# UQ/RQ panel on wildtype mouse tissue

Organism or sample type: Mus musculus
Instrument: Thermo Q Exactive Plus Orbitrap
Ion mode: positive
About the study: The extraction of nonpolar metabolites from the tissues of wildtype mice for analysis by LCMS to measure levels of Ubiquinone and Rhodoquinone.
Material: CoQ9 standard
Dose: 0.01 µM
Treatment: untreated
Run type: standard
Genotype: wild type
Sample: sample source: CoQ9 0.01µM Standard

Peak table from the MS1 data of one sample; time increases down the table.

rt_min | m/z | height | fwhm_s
2.57 | 817.7 | 1.0e4 | 2
2.57 | 625.5 | 1.3e4 | 2
2.57 | 605.5 | 1.0e4 | 3
2.58 | 909.5 | 2.0e4 | 1
2.59 | 625.5 | 1.2e4 | 1
2.60 | 909.5 | 2.5e4 | 2
2.60 | 603.5 | 1.5e4 | 1
2.61 | 625.5 | 1.2e4 | 2
2.61 | 603.5 | 1.3e4 | 1
2.61 | 605.5 | 8.5e3 | 1
2.62 | 817.7 | 1.2e4 | 6
2.62 | 647.5 | 1.4e4 | 1
2.63 | 909.5 | 2.1e4 | 1
2.63 | 835.6 | 1.0e4 | 9
2.65 | 909.5 | 2.3e4 | 1
2.65 | 619.5 | 1.2e4 | 3
2.65 | 663.5 | 4.9e4 | 7
2.67 | 603.5 | 1.5e4 | 3
2.67 | 909.5 | 2.2e4 | 2
2.68 | 625.5 | 1.0e4 | 2
2.68 | 759.6 | 2.8e4 | 25
2.70 | 625.5 | 1.1e4 | 3
2.70 | 603.5 | 1.4e4 | 1
2.70 | 817.7 | 9.8e3 | 2
2.71 | 762.6 | 3.9e4 | 36
2.72 | 790.6 | 2.1e4 | 2
2.72 | 817.7 | 1.0e4 | 1
2.73 | 909.5 | 2.0e4 | 1
2.74 | 625.5 | 1.0e4 | 1
2.74 | 620.4 | 1.5e4 | 24
2.74 | 610.2 | 1.3e4 | 100
2.74 | 605.5 | 9.9e3 | 2
2.75 | 909.5 | 2.1e4 | 2
2.75 | 663.5 | 3.8e4 | 2
2.76 | 817.7 | 8.8e3 | 1
2.77 | 790.6 | 2.1e4 | 13
2.78 | 817.7 | 1.1e4 | 2
2.78 | 909.5 | 2.3e4 | 1
2.80 | 603.5 | 1.7e4 | 5
2.80 | 817.7 | 1.0e4 | 2
2.80 | 909.5 | 2.2e4 | 3
2.81 | 663.5 | 4.5e4 | 3
2.82 | 625.5 | 1.0e4 | 2
2.82 | 817.6 | 8.8e3 | 1
2.82 | 625.4 | 2.1e4 | 1
2.82 | 641.4 | 9.3e3 | 0
2.82 | 604.5 | 8.7e3 | 3
2.84 | 603.5 | 1.5e4 | 2
2.84 | 817.7 | 1.2e4 | 1
2.85 | 625.5 | 1.1e4 | 1
2.85 | 605.5 | 1.0e4 | 1
2.85 | 817.7 | 9.8e3 | 1
2.86 | 663.5 | 3.9e4 | 2
2.86 | 603.5 | 1.5e4 | 1
2.87 | 909.5 | 2.0e4 | 2
2.87 | 625.5 | 1.0e4 | 2
2.87 | 817.7 | 1.0e4 | 3
2.87 | 605.5 | 9.4e3 | 1
2.88 | 909.5 | 2.1e4 | 1
2.89 | 714.5 | 1.9e4 | 5
2.90 | 839.6 | 8.8e3 | 1
2.91 | 758.6 | 5.3e4 | 5
2.91 | 625.5 | 1.2e4 | 2
2.91 | 663.5 | 4.3e4 | 3
2.92 | 817.7 | 1.1e4 | 2
2.92 | 605.5 | 9.5e3 | 2
2.92 | 603.5 | 1.7e4 | 3
2.93 | 603.5 | 1.5e4 | 2
2.93 | 817.7 | 1.1e4 | 1
2.94 | 605.5 | 8.6e3 | 2
2.94 | 663.5 | 4.9e4 | 3
2.95 | 817.7 | 1.1e4 | 1
2.96 | 909.5 | 2.2e4 | 3
2.96 | 603.5 | 1.4e4 | 1
2.97 | 601.5 | 1.6e4 | 16
2.97 | 605.5 | 8.9e3 | 2
2.97 | 603.5 | 1.8e4 | 1
2.98 | 909.5 | 2.1e4 | 1
2.99 | 625.5 | 1.2e4 | 3
2.99 | 838.6 | 1.3e4 | 8
3.00 | 909.5 | 2.2e4 | 1
3.00 | 605.5 | 8.7e3 | 8
3.02 | 758.6 | 5.4e4 | 15
3.02 | 909.5 | 2.0e4 | 3
3.02 | 817.7 | 1.1e4 | 6
3.05 | 790.6 | 2.3e4 | 39
3.06 | 603.5 | 1.9e4 | 16
3.15 | 817.7 | 1.1e4 | 7
3.16 | 663.5 | 5.3e4 | 16
3.24 | 909.5 | 2.3e4 | 9
3.25 | 758.6 | 5.0e4 | 2
3.25 | 625.5 | 1.2e4 | 8
3.27 | 909.5 | 2.1e4 | 6
3.29 | 605.5 | 9.2e3 | 6
3.30 | 758.6 | 5.1e4 | 4
3.34 | 762.6 | 3.3e4 | 7
3.36 | 758.6 | 5.4e4 | 11
3.38 | 603.5 | 1.6e4 | 15
3.38 | 605.5 | 8.5e3 | 4
3.40 | 647.5 | 1.5e4 | 7
